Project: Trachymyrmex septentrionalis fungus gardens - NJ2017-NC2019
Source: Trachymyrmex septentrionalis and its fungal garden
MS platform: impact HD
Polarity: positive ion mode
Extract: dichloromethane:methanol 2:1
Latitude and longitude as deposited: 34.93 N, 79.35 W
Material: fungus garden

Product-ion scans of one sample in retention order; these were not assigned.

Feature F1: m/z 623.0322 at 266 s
623.0316: 999
540.0040: 839
477.9852: 327
558.0157: 266
393.9633: 190
475.9905: 177
455.9818: 147
413.9716: 118
415.9663: 108
331.9446: 104
541.0088: 102
351.9507: 66
457.9785: 53
289.9313: 47
478.9829: 44
353.9465: 41

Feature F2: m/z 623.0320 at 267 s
623.0323: 999
540.0045: 889
477.9866: 339
558.0153: 288
393.9646: 212
475.9904: 187
455.9833: 159
413.9700: 132
415.9659: 112
331.9445: 100
541.0080: 92
351.9508: 79
289.9315: 58
457.9805: 50
478.9858: 43
287.9360: 40
290.9169: 38
125.9663: 37

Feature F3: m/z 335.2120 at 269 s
201.1457: 999
145.0787: 279
119.0595: 207
121.0753: 172
89.0298: 157
109.0739: 157
159.0952: 150
131.0610: 148
202.1492: 133
199.1303: 120
105.0415: 117
143.0623: 105
139.0881: 101
173.1114: 96
253.1811: 89
271.1925: 74
171.0955: 71
185.1128: 70
333.1941: 64
197.1140: 64
133.0771: 61
93.0398: 61
147.0944: 58
95.0568: 58
107.0580: 58
269.1769: 53
167.0853: 52
157.0795: 51
161.1120: 47
187.1316: 46
129.0463: 44
247.1550: 44
317.1987: 44
213.1110: 43
91.0252: 41
215.1269: 40

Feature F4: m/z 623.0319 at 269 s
623.0326: 999
540.0041: 975
477.9861: 345
558.0156: 302
393.9638: 223
475.9909: 191
455.9836: 172
413.9725: 132
415.9672: 122
331.9455: 108
541.0066: 88
351.9516: 76
289.9326: 65
457.9796: 51
352.9352: 41
353.9482: 40
269.9256: 39

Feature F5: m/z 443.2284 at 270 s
443.2282: 999
399.1645: 106
400.1678: 28
413.1797: 12

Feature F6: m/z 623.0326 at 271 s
623.0319: 999
540.0041: 880
477.9860: 363
558.0157: 265
393.9642: 186
475.9894: 183
455.9827: 164
415.9660: 117
413.9692: 116
541.0051: 102
331.9442: 92
351.9514: 82
289.9314: 70
457.9781: 48
353.9463: 39
287.9347: 37
329.9488: 36

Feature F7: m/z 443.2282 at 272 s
443.2282: 999
399.1641: 112
400.1674: 31
413.1805: 14

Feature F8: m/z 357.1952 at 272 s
357.1951: 999
339.1822: 27
211.1299: 23
171.0937: 18
253.1798: 17
109.0732: 17
337.2055: 17
355.1811: 16
121.0745: 13
131.0613: 13
133.0389: 12
311.1865: 11
251.1640: 11
203.0486: 10

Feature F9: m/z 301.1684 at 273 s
145.0782: 999
155.0638: 308
299.1892: 285
131.0619: 262
133.0763: 235
181.0302: 233
121.0752: 220
197.1153: 191
169.0804: 184
137.0718: 175
147.0938: 173
257.1764: 168
211.1302: 140
139.0882: 132
253.1807: 132
157.0783: 131
183.0975: 112
146.0805: 109
171.0968: 106
143.0618: 103
284.1640: 100
199.1295: 100
239.1636: 99
147.0220: 94
163.0912: 93
109.0746: 90
156.0696: 89
159.0959: 88
147.0563: 84
105.0417: 82
149.0724: 80
119.0590: 79
117.0432: 76
173.1134: 73
107.0578: 71
238.1574: 69

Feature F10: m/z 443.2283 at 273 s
443.2281: 999
399.1640: 135
400.1679: 38
413.1786: 15
401.1707: 6
414.1841: 6

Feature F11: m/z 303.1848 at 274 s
257.1768: 999
303.1834: 751
121.0752: 696
137.0728: 561
147.0939: 367
139.0882: 343
163.0915: 324
255.1982: 294
181.0299: 281
133.0767: 273
199.1308: 270
143.0613: 241
145.0788: 205
157.0793: 194
171.0953: 180
131.0603: 180
147.0214: 170
183.0977: 169
105.0414: 162
149.0728: 161
173.1131: 155
119.0590: 153
175.0906: 146
135.0929: 145
203.1258: 141
239.1651: 140
167.0862: 132
258.1787: 127
95.0556: 120
123.0927: 111
159.0930: 110
161.0748: 109
240.1715: 107
213.1454: 107
242.1517: 105
301.2045: 103

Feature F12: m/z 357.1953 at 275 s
357.1943: 999
339.1836: 81
145.0773: 54
355.1790: 53
311.1849: 31
175.0928: 27
93.0420: 27
131.0618: 26
253.1838: 26
155.0629: 24
340.1858: 23

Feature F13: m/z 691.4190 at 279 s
357.1957: 999
358.1990: 216
375.2068: 194
355.1796: 87
376.2096: 51
359.2053: 43
356.1839: 25

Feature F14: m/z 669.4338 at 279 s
335.2102: 999
336.2139: 217
337.2251: 191
357.1954: 119
333.1949: 45
358.1981: 42
332.1806: 36
338.2288: 31
355.1771: 28
331.1761: 27
375.2042: 26

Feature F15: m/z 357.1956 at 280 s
357.1956: 999
355.1801: 98
253.1813: 65
331.1835: 53
349.1974: 50
339.1841: 28
350.2020: 25
159.0935: 24
133.0381: 22
123.0886: 22
95.0557: 22
211.1323: 21
135.0929: 21
133.0774: 20
145.0770: 19
109.0744: 19
147.0951: 19
107.0593: 19
340.1894: 18
87.0146: 16
187.1273: 16
76.9735: 16
131.0609: 15
251.1670: 15
93.0403: 15
199.1280: 15
171.0929: 14
155.0635: 14
157.0778: 14
243.0759: 14

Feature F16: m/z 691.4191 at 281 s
357.1954: 999
359.2090: 468
373.2271: 372
355.1785: 241
373.1896: 209
375.2079: 149
335.2099: 142
379.2846: 134
358.2013: 125
318.2909: 114
343.2092: 108
374.2256: 86
689.4087: 83
337.2303: 82
411.1987: 82
331.1771: 81
333.1917: 80
356.1830: 76
355.2134: 74
371.1871: 73
339.1812: 69
137.0738: 68
393.1884: 68
381.2331: 66
153.0679: 65
351.1642: 64
149.0726: 63
317.1674: 63
360.2141: 62
313.1636: 60
379.1967: 60
353.1582: 60
315.1939: 58
347.1726: 58
351.2130: 55
688.4113: 54

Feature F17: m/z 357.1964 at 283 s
357.1937: 999
329.0531: 263
339.1823: 49
344.0850: 39
355.1783: 36
105.0418: 33
121.0052: 33
326.0709: 32
147.0947: 30
349.1959: 29
95.0567: 24
109.0752: 23

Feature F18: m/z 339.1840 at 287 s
321.1714: 999
339.1855: 401
322.1751: 148
86.0650: 99
337.2324: 81
81.0403: 76
95.0571: 70
123.0566: 65
283.1123: 65
199.1257: 61
145.0776: 60
256.2519: 58
133.0781: 55
253.1833: 54

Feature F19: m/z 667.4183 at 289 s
351.2046: 999
195.0809: 573
321.1720: 207
352.2077: 184
339.1845: 157
349.1906: 110
251.1107: 100
196.0863: 84
179.0849: 65
353.2080: 44
166.0741: 43
322.1741: 43
340.1864: 39
213.0933: 35
221.0984: 34
353.1657: 30
299.1881: 29
333.1982: 26
355.1566: 23
287.1894: 23
355.1788: 23
349.2255: 22
181.0638: 22
337.2262: 22
665.3950: 21
350.1891: 21
137.0699: 21
315.1835: 21

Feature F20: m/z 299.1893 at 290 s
253.1809: 999
155.0633: 952
211.1310: 608
133.0766: 421
197.1144: 420
159.0952: 347
169.0808: 277
183.0968: 236
173.1122: 226
254.1844: 222
131.0609: 198
171.0959: 171
213.1094: 171
117.0438: 144
143.0622: 141
156.0680: 118
210.1230: 95
212.1337: 90
129.0455: 86
185.1120: 86
141.0461: 85
181.0809: 81
145.0784: 80
198.1185: 76
157.0789: 72
95.0575: 69
195.0984: 67
199.1304: 66
299.1925: 63
182.0885: 63
134.0809: 58
221.1156: 57
238.1562: 57
171.0611: 53
170.0862: 52
107.0581: 52

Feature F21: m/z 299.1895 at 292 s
213.1105: 999
183.0609: 350
171.0609: 344
209.1147: 282
155.0632: 264
226.1186: 239
197.1120: 217
211.1316: 196
253.1795: 195
131.0614: 188
211.0951: 184
133.0772: 175
183.0976: 142
143.0625: 123
299.1907: 118
159.0943: 111
255.1974: 98
195.0985: 95
173.1109: 91
254.1871: 89
147.0925: 85
181.0822: 84
145.0773: 79
105.0430: 78
117.0442: 75
129.0457: 75
109.0731: 72
251.1653: 68
171.0992: 66
199.1311: 65
157.0784: 64
229.1089: 64
161.1099: 63
169.0789: 61
147.0577: 60
284.1731: 55

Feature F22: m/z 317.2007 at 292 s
187.0928: 999
213.1105: 165
199.0941: 163
171.0600: 149
188.0963: 148
315.1852: 126
227.1275: 74
147.0580: 73
145.0418: 72
157.0437: 68
131.0608: 61
209.1153: 56
269.1775: 56
173.0764: 48
129.0451: 37
159.0951: 36
117.0437: 30
143.0628: 30
171.0970: 26
200.0966: 25
172.0648: 23
317.1985: 22
214.1145: 22
189.1007: 21
147.0935: 20

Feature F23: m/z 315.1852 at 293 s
187.0928: 999
213.1105: 161
199.0941: 148
171.0601: 132
188.0961: 120
315.1854: 114
147.0579: 76
145.0418: 76
157.0432: 73
227.1270: 73
209.1157: 59
131.0607: 54
269.1776: 43
173.0754: 42
129.0450: 30
200.0968: 28
159.0954: 27
171.0965: 25
172.0656: 25
214.1138: 23
117.0437: 23
143.0626: 22
251.1655: 21

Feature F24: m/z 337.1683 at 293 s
337.1673: 999
147.0936: 124
199.1295: 105
145.0781: 84
107.0581: 82
171.0980: 77
197.1154: 76
335.2114: 76
255.1992: 74
81.0393: 70
187.0914: 66
129.0458: 63
163.0910: 62
151.0902: 61
256.2493: 58
105.0449: 55

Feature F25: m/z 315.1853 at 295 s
187.0928: 999
213.1104: 165
199.0936: 152
171.0601: 149
188.0965: 121
315.1853: 113
147.0577: 81
145.0417: 78
227.1273: 74
157.0430: 72
209.1157: 62
131.0612: 60
269.1771: 44
173.0758: 42
117.0435: 32
129.0450: 30
172.0648: 28
159.0959: 25
214.1140: 23
171.0962: 23
143.0624: 22

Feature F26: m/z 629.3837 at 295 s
315.1852: 999
187.0927: 258
316.1881: 238
325.2040: 55
317.1964: 52
269.1782: 39
188.0968: 25
227.1281: 21

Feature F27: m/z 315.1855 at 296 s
187.0929: 999
213.1105: 160
199.0940: 158
171.0600: 150
188.0967: 111
147.0577: 106
315.1851: 89
145.0415: 79
157.0433: 77
227.1269: 73
131.0609: 67
209.1150: 62
271.1931: 52
173.0761: 48
109.0742: 46
159.0960: 35
269.1761: 34
117.0439: 34
172.0657: 31
143.0622: 31
129.0456: 30
171.0959: 28
147.0954: 27
214.1138: 25
197.1147: 22
149.0730: 22
251.1647: 20

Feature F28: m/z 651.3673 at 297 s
339.1844: 999
337.1670: 648
333.1936: 293
340.1848: 187
349.2298: 177
338.1721: 167
347.2160: 155
317.2015: 150
335.2083: 132
253.1825: 118
337.2284: 109
334.1969: 106
649.3746: 79
651.3765: 78
315.1827: 75
341.1996: 73
271.1940: 67
648.4060: 65
300.1884: 61
199.1269: 59
473.3562: 57
313.2582: 56
331.1725: 56
299.1936: 56
241.1795: 55
318.2095: 55
171.0971: 53
299.1503: 53
177.0674: 51
313.1703: 51
298.1802: 50
301.2085: 50
343.2160: 50
291.1930: 48
159.0968: 45
272.1972: 45

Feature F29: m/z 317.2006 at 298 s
271.1924: 999
109.0739: 797
149.0738: 489
187.0931: 287
189.1090: 282
317.1996: 204
272.1964: 202
253.1814: 198
243.1955: 155
215.1258: 133
145.0787: 132
147.0946: 128
159.0955: 126
121.0744: 112
197.1151: 98
147.0573: 89
131.0602: 85
107.0586: 81
171.0955: 81
105.0417: 79
211.1318: 76
171.0609: 75
110.0770: 74
161.1113: 71
199.0932: 71
299.1906: 67
133.0768: 66
173.1137: 65
213.1120: 62
163.0897: 58
201.1098: 58
119.0594: 57
188.0959: 56
203.1256: 55
173.0777: 49
95.0570: 49

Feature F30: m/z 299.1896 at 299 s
187.0926: 999
145.0775: 326
225.1481: 252
109.0736: 171
255.1977: 156
147.0924: 151
253.1820: 149
159.0950: 147
197.1145: 146
213.1107: 136
171.0603: 134
133.0771: 129
199.0945: 128
171.0947: 121
157.0430: 119
169.0812: 116
121.0767: 111
211.1301: 110
185.1119: 108
199.1319: 107
105.0427: 102
131.0610: 94
299.1881: 88
183.0988: 84
143.0616: 80
173.0762: 79
173.1141: 77
159.0574: 75
188.0964: 71
123.0935: 66
145.0411: 65
155.0633: 62
135.0946: 57
187.1272: 56
282.2689: 56
149.1106: 56
